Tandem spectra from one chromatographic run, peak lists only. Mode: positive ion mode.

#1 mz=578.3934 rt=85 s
104.1082: 3, 184.0730: 12, 451.1638: 2, 502.3304: 7, 520.3407: 100, 561.2726: 2, 578.3918: 10

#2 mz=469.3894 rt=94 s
95.0865: 2, 135.1192: 3, 139.1124: 3, 153.1300: 3, 161.1374: 3, 173.1300: 3, 219.2110: 2, 221.1407: 3, 249.2225: 4, 255.2327: 3, 257.2241: 4, 259.2443: 3, 263.2390: 2, 291.2308: 13, 317.2860: 3, 349.1614: 11, 349.3465: 3, 367.3494: 5, 367.3649: 8, 387.3698: 2, 397.3477: 19, 405.3638: 6, 405.3824: 3, 415.3564: 94, 433.3701: 90, 434.3321: 3, 451.3754: 21, 469.3893: 100

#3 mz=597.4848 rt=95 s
59.0633: 9, 104.1108: 2, 118.0128: 1, 184.0700: 1, 185.0785: 1, 195.0352: 9, 219.1723: 1, 334.1744: 4, 339.1423: 2, 343.1253: 1, 401.3370: 1, 479.2579: 6, 497.3360: 1, 523.0839: 5, 524.1172: 13, 535.3093: 9, 537.3026: 3, 544.4562: 2, 553.2859: 8, 561.4948: 15, 579.3264: 1, 579.5047: 2, 580.1557: 15, 580.1761: 26, 597.4789: 100

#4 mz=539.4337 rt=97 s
175.1520: 2, 223.1682: 4, 263.1353: 5, 263.2383: 8, 279.2204: 6, 280.2359: 2, 281.2622: 2, 299.2587: 5, 321.2770: 2, 343.2696: 9, 359.3025: 3, 375.3588: 6, 377.2925: 4, 391.3563: 19, 392.3600: 2, 407.3086: 3, 407.3293: 3, 457.3922: 5, 467.3800: 14, 467.4047: 6, 468.3936: 8, 485.4140: 10, 486.3960: 7, 503.4073: 54, 504.4005: 14, 504.4189: 22, 521.4210: 100, 522.4218: 26

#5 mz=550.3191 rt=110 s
59.0633: 3, 107.0876: 1, 119.0859: 39, 129.0520: 2, 133.0654: 7, 135.0802: 4, 149.0227: 1, 175.0610: 3, 184.0735: 15, 221.0875: 1, 235.1449: 4, 237.1651: 19, 279.1212: 8, 297.1323: 6, 309.1350: 11, 369.2195: 2, 399.2066: 5, 413.1974: 9, 491.2321: 2, 515.3851: 3, 533.2890: 100, 533.3646: 2, 550.3244: 92

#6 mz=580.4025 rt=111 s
104.1073: 2, 184.0732: 11, 504.3431: 6, 522.3547: 100, 580.4075: 13

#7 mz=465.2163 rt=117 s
119.0862: 12, 131.0842: 5, 143.0847: 2, 165.0472: 2, 167.0622: 3, 195.1197: 2, 197.0702: 11, 205.1004: 2, 207.1207: 2, 209.1281: 2, 220.1239: 32, 222.1423: 3, 223.1485: 9, 225.0709: 6, 234.1405: 2, 235.1488: 100, 235.7404: 1, 237.1647: 29, 249.1625: 1, 281.1071: 10, 299.1218: 7, 313.1362: 10, 331.1451: 70, 409.1123: 1, 433.1568: 5, 447.3503: 1, 448.3398: 1, 465.2162: 38

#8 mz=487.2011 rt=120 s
59.0642: 1, 149.0952: 1, 171.1363: 2, 190.1544: 1, 195.0385: 2, 199.1727: 1, 217.0252: 1, 219.0547: 14, 232.9819: 3, 353.1277: 4, 353.1484: 1, 427.0084: 2, 428.2809: 2, 431.1363: 1, 434.3805: 3, 445.0387: 1, 469.4159: 2, 487.2029: 100

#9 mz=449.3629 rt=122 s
59.0651: 12, 116.9662: 5, 157.0959: 7, 171.1123: 5, 195.0313: 14, 228.1918: 6, 368.3354: 6, 389.3396: 34, 403.3556: 32, 413.3374: 35, 431.3506: 23, 449.3586: 100

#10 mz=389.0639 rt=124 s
116.9678: 26, 134.9796: 5, 152.9903: 2, 195.0359: 100, 329.0155: 1, 371.0562: 20, 389.0657: 9

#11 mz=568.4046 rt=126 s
104.1069: 2, 184.0728: 12, 327.2912: 1, 492.3466: 6, 510.3557: 100, 568.4099: 11

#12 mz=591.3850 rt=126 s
59.0628: 5, 60.0664: 1, 184.0734: 1, 339.2474: 1, 474.2589: 1, 531.1664: 1, 533.3427: 2, 556.4537: 1, 573.4487: 2, 574.4479: 1, 574.4729: 1, 589.4625: 1, 591.3840: 100

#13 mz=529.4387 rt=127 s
86.0996: 4, 89.0624: 3, 90.0619: 2, 104.1082: 8, 133.0878: 4, 134.0929: 8, 162.9455: 2, 177.1069: 2, 179.1307: 4, 240.1023: 2, 327.2921: 4, 328.2031: 9, 329.2034: 19, 329.2175: 3, 330.2017: 2, 330.2132: 10, 409.2771: 2, 445.1969: 4, 456.1383: 2, 470.2682: 4, 490.7983: 5, 492.2677: 2, 492.3257: 5, 492.3459: 15, 499.7945: 10, 510.3546: 2, 512.4084: 6, 529.4402: 100

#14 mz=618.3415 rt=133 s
88.0776: 8, 119.0848: 7, 133.0629: 1, 235.1487: 3, 263.1305: 2, 397.2039: 5, 411.1895: 2, 531.2761: 25, 533.3383: 5, 555.4491: 1, 558.3633: 2, 618.3459: 100

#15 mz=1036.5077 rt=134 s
119.0865: 3, 263.1293: 2, 307.1191: 2, 397.2010: 5, 411.1845: 3, 489.2146: 1, 531.2759: 100, 547.2708: 1, 548.3001: 38, 1036.5084: 28

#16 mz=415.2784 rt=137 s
98.9755: 2, 119.0859: 8, 294.2496: 1, 295.1941: 100, 313.2057: 45, 331.2126: 5, 355.2164: 22, 373.2255: 5, 415.2824: 39

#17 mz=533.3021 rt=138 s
91.0590: 8, 104.1088: 5, 105.1091: 4, 117.0757: 5, 119.0853: 100, 120.0896: 38, 121.0948: 11, 133.0641: 20, 134.0694: 17, 135.0699: 4, 135.0777: 5, 184.0754: 14, 219.1675: 7, 237.1610: 24, 263.1251: 4, 264.1322: 6, 279.1161: 8, 399.2007: 7, 399.2155: 7, 413.1789: 5, 413.2248: 9, 436.3769: 10, 473.2519: 5, 473.2687: 4, 474.2361: 5, 474.2677: 80, 488.2365: 15, 491.2462: 8

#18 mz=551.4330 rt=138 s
59.0648: 2, 117.0711: 2, 119.0857: 20, 120.0875: 10, 121.0943: 5, 133.0703: 3, 134.0677: 2, 135.0757: 1, 237.1611: 5, 238.1720: 2, 263.1366: 2, 265.1410: 2, 266.1396: 2, 295.1942: 68, 309.1277: 1, 310.1263: 4, 313.2066: 24, 331.2315: 1, 357.2908: 3, 398.2185: 2, 399.2141: 7, 400.2152: 5, 412.1769: 1, 414.1953: 5, 435.1926: 2, 491.2363: 4, 534.2865: 100, 551.4362: 63

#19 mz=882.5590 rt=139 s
119.0785: 9, 120.0948: 10, 151.0937: 9, 195.1230: 35, 307.1262: 6, 350.3189: 7, 352.3345: 7, 377.3255: 74, 394.3563: 100, 397.2067: 2, 398.2101: 5, 531.2668: 25, 531.3065: 11, 532.2847: 52, 533.2747: 18, 533.2955: 37, 533.3253: 5, 548.2911: 5, 548.3176: 5, 549.3065: 31, 550.3004: 8, 626.3231: 4, 786.2367: 10, 882.5536: 21

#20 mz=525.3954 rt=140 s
86.0977: 3, 124.9997: 3, 184.0738: 100, 185.0766: 26, 507.3634: 8

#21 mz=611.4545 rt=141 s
277.2191: 6, 278.2218: 3, 279.2309: 12, 280.2365: 15, 295.1940: 100, 296.2327: 3, 305.2557: 3, 313.2044: 50, 331.2218: 4, 355.2182: 13, 356.0715: 3, 373.2262: 3, 389.3481: 2, 391.3737: 3, 392.3635: 4, 403.3581: 5, 404.3627: 10, 408.3522: 3, 491.2221: 2, 540.4579: 4, 551.4315: 96, 557.4457: 5, 558.4579: 30, 569.4280: 5, 569.4473: 14, 576.4697: 65, 593.4834: 4, 594.4816: 66

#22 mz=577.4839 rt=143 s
119.0851: 32, 120.0874: 12, 133.0632: 5, 185.1203: 3, 195.0355: 10, 235.1503: 2, 263.1274: 9, 264.1303: 5, 279.1191: 2, 279.2324: 2, 280.1449: 2, 307.1151: 3, 308.1175: 4, 375.3619: 2, 391.3567: 4, 396.1843: 2, 397.1954: 6, 397.2113: 3, 398.2037: 15, 411.1812: 6, 412.1859: 7, 475.2040: 2, 531.2723: 6, 532.2784: 98, 541.4623: 8, 559.4701: 32, 560.3792: 2, 577.4813: 100

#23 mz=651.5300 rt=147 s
59.0632: 11, 125.0013: 3, 184.0726: 76, 185.0760: 12, 195.0405: 10, 237.0824: 2, 524.3635: 3, 547.2596: 7, 606.1740: 6, 634.3820: 3, 651.5306: 100

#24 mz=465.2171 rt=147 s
119.0872: 6, 140.0791: 1, 193.0979: 5, 195.0385: 11, 197.0729: 4, 207.1163: 4, 208.1219: 2, 209.1412: 6, 220.1255: 53, 222.1340: 3, 223.1465: 31, 235.1489: 100, 237.1638: 39, 251.1389: 11, 251.1573: 1, 281.1108: 1, 299.1232: 1, 313.1382: 15, 331.1491: 89, 361.2105: 15

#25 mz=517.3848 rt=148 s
59.0646: 1, 159.0743: 2, 174.0779: 2, 217.0170: 4, 219.1362: 3, 223.0614: 3, 229.0656: 1, 237.1438: 13, 239.1553: 5, 293.2019: 2, 301.2180: 2, 303.2297: 5, 321.2466: 4, 323.2557: 2, 405.1083: 1, 405.1254: 1, 461.1866: 18, 517.3858: 100

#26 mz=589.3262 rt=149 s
59.0628: 12, 119.0881: 1, 237.0924: 1, 299.2667: 1, 395.0689: 1, 531.2634: 1, 571.4950: 1, 572.4401: 1, 572.4907: 1, 587.4245: 2, 589.3262: 100

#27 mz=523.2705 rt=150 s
59.0640: 12, 104.1063: 5, 184.0712: 26, 185.0686: 2, 185.0850: 1, 403.1979: 5, 403.2155: 9, 463.2268: 7, 487.4039: 6, 505.3353: 6, 505.4273: 10, 523.2766: 100

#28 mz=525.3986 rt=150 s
86.0978: 4, 104.1081: 24, 105.1110: 6, 124.9999: 5, 184.0739: 100, 185.0766: 26, 258.1088: 2, 259.1140: 1, 341.3044: 2, 342.3086: 6, 448.2907: 3, 507.3645: 52, 523.6941: 5

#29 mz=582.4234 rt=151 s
104.1082: 2, 184.0736: 11, 300.2878: 1, 506.3604: 6, 524.3719: 100, 582.4267: 11

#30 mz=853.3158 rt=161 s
217.0165: 20, 217.1067: 1, 217.1303: 1, 218.9940: 1, 469.1107: 1, 515.6705: 1, 524.3439: 1, 524.3679: 4, 524.3817: 5, 525.1787: 2, 546.3188: 1, 546.3400: 1, 546.3597: 5, 581.2397: 8, 637.2936: 2, 637.3196: 1, 638.2979: 1, 654.3209: 3, 659.2829: 58, 660.2814: 3, 735.2465: 1, 735.3153: 2, 738.2479: 1, 756.2604: 2, 793.2507: 3, 809.4570: 1, 836.4117: 1, 853.3101: 100

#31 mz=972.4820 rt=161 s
525.1777: 2, 581.2405: 13, 637.3035: 100, 638.3081: 1, 654.3297: 24, 972.4792: 21

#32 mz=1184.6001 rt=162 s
119.0858: 2, 263.1278: 1, 307.1172: 2, 397.2001: 5, 411.1815: 2, 531.2731: 100, 548.2991: 11, 637.3048: 4, 654.3316: 1, 1184.5942: 33

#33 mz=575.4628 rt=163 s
97.1022: 2, 272.9563: 4, 279.2623: 4, 291.2297: 10, 293.2442: 8, 349.2509: 8, 387.3603: 4, 389.3385: 9, 403.3469: 22, 461.3715: 5, 515.2274: 18, 515.3299: 8, 521.4271: 5, 557.4531: 55, 557.4877: 8, 575.4603: 100

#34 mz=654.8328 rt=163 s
337.0245: 8, 393.0862: 8, 469.1184: 4, 525.1805: 24, 526.1830: 1, 581.2419: 81, 582.2469: 7, 635.2683: 1, 637.3031: 100, 638.3115: 22

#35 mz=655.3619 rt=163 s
337.0244: 3, 338.0268: 1, 393.0865: 3, 394.0891: 2, 469.1172: 1, 470.1205: 2, 525.1803: 5, 526.1829: 11, 581.2429: 12, 582.2449: 36, 636.2650: 1, 637.3058: 10, 638.3065: 100, 639.3145: 2

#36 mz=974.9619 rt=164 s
337.0152: 1, 469.1179: 2, 525.1915: 1, 527.1862: 1, 581.2410: 17, 582.2457: 6, 582.2698: 2, 583.2286: 1, 584.2515: 2, 637.3046: 100, 638.3112: 24, 639.3120: 20, 640.2876: 4, 640.3127: 7, 641.3008: 1, 654.3386: 13, 655.3334: 8, 656.3411: 7, 657.3322: 2, 659.2872: 59, 660.2705: 4, 966.4310: 4, 971.8120: 2, 974.9644: 68

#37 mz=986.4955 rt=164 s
581.2382: 13, 637.3101: 90, 638.3057: 2, 638.3218: 2, 639.3099: 5, 654.3316: 18, 654.3592: 4, 656.3416: 2, 659.2864: 10, 660.2741: 3, 660.3185: 3, 661.2899: 2, 675.2584: 2, 675.3071: 6, 677.2487: 3, 677.3001: 3, 682.3638: 100, 986.4962: 31

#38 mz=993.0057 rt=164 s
59.0633: 3, 355.3369: 4, 581.2075: 5, 581.2534: 12, 637.3075: 100, 637.3382: 6, 638.3307: 4, 654.3066: 7, 654.3398: 10, 654.3588: 3, 695.3167: 2, 695.3508: 80

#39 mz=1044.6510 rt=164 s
133.0891: 1, 195.1225: 32, 250.1753: 2, 307.1310: 1, 391.2602: 3, 391.3444: 55, 408.3247: 1, 408.3693: 100, 581.2375: 7, 637.2824: 3, 637.3111: 40, 654.3320: 21, 974.9301: 6, 974.9665: 5, 984.5320: 3

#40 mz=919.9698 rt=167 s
119.0854: 5, 133.0645: 1, 263.1266: 2, 307.1180: 2, 397.2003: 6, 411.1806: 3, 525.1770: 3, 526.1758: 1, 531.2736: 82, 532.2778: 35, 548.3007: 11, 549.3029: 4, 581.2417: 18, 582.2448: 9, 637.3043: 100, 638.3089: 48, 654.3312: 25, 655.3351: 10, 919.9640: 4

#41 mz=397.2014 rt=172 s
59.0658: 3, 83.0474: 2, 86.1085: 2, 105.0740: 2, 107.0853: 1, 111.0422: 2, 113.1350: 6, 115.0512: 2, 119.0859: 68, 133.0641: 11, 135.0795: 10, 149.0249: 16, 149.1307: 2, 150.0250: 8, 199.1173: 3, 207.0959: 1, 250.0776: 4, 256.9672: 6, 263.1310: 14, 277.0251: 2, 337.3010: 3, 338.9697: 1, 380.2720: 4, 397.2002: 100

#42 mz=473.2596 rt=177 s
59.0622: 19, 88.0770: 1, 116.9663: 2, 195.0354: 14, 232.9826: 1, 237.0864: 4, 266.8354: 1, 279.0937: 13, 279.1185: 1, 412.8620: 1, 412.9409: 1, 413.2249: 1, 417.2324: 1, 420.3957: 5, 438.2688: 1, 473.2631: 100

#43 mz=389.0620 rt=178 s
116.9678: 29, 134.9781: 3, 152.9882: 2, 195.0363: 100, 329.0085: 1, 371.0543: 18, 389.0647: 8

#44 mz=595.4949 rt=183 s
59.0655: 2, 111.1187: 1, 184.0715: 2, 189.1612: 2, 279.2374: 6, 280.2400: 7, 315.2585: 5, 391.3551: 11, 392.3597: 11, 401.2069: 2, 405.3655: 5, 406.3830: 7, 406.4025: 1, 420.3851: 2, 434.3571: 1, 437.4038: 1, 496.4709: 3, 514.4740: 1, 524.4535: 15, 541.4622: 1, 542.4695: 26, 559.4981: 5, 560.4744: 100, 560.5114: 1, 577.4276: 2, 577.4615: 2, 577.4883: 5, 578.4848: 56

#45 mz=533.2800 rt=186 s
91.0556: 1, 119.0859: 24, 120.0886: 15, 121.0923: 4, 133.0638: 4, 134.0674: 2, 135.0708: 1, 136.0871: 1, 219.1257: 1, 235.1491: 1, 236.1578: 2, 237.1600: 2, 244.1108: 1, 245.1082: 1, 263.1323: 3, 264.1335: 5, 265.1346: 3, 307.1257: 1, 308.1261: 2, 398.2081: 9, 399.2113: 5, 412.1780: 2, 412.1926: 2, 413.1759: 3, 413.1949: 1, 472.9667: 1, 515.3538: 1, 533.2793: 100

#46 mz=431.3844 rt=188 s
59.0607: 1, 81.0690: 2, 111.1127: 8, 116.9721: 4, 134.9775: 4, 142.1252: 4, 145.0984: 4, 165.0924: 5, 173.1312: 17, 173.1481: 5, 175.1521: 19, 193.1633: 19, 195.0360: 67, 209.1515: 13, 228.1954: 24, 237.0822: 100, 244.1940: 79

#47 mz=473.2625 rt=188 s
59.0620: 27, 116.9683: 3, 237.0839: 4, 279.0798: 13, 420.3922: 5, 473.2679: 100

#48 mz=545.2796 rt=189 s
165.0311: 4, 183.0411: 13, 228.2761: 2, 228.9792: 2, 229.0034: 27, 247.1665: 2, 379.0917: 3, 379.1123: 2, 435.1673: 100, 545.2727: 25

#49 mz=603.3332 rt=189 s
59.0624: 8, 195.0361: 5, 323.2759: 20, 435.1658: 43, 585.4706: 6, 603.3338: 100

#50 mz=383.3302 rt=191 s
59.0613: 1, 67.0523: 1, 81.0695: 1, 107.0474: 1, 135.1189: 1, 145.0993: 1, 157.1005: 1, 195.0313: 1, 271.2095: 1, 309.2106: 2, 323.2251: 27, 324.2327: 1, 327.2256: 1, 341.2375: 12, 342.2422: 1, 359.2455: 2, 365.3118: 1, 365.3313: 1, 366.2653: 1, 383.3305: 100

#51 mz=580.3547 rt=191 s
116.9674: 7, 152.9855: 1, 195.0372: 100, 279.2244: 2, 535.2341: 2, 539.2086: 4, 539.2361: 6, 545.2968: 3, 545.3363: 3, 545.4517: 7, 562.4777: 2, 562.4891: 5, 563.4512: 4, 563.4847: 2, 580.3541: 36

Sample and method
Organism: Homo sapiens
Clinical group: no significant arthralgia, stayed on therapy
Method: positive mode
Material: serum
Time: 3 months
Treatment: aromatase inhibitor therapy
Dataset: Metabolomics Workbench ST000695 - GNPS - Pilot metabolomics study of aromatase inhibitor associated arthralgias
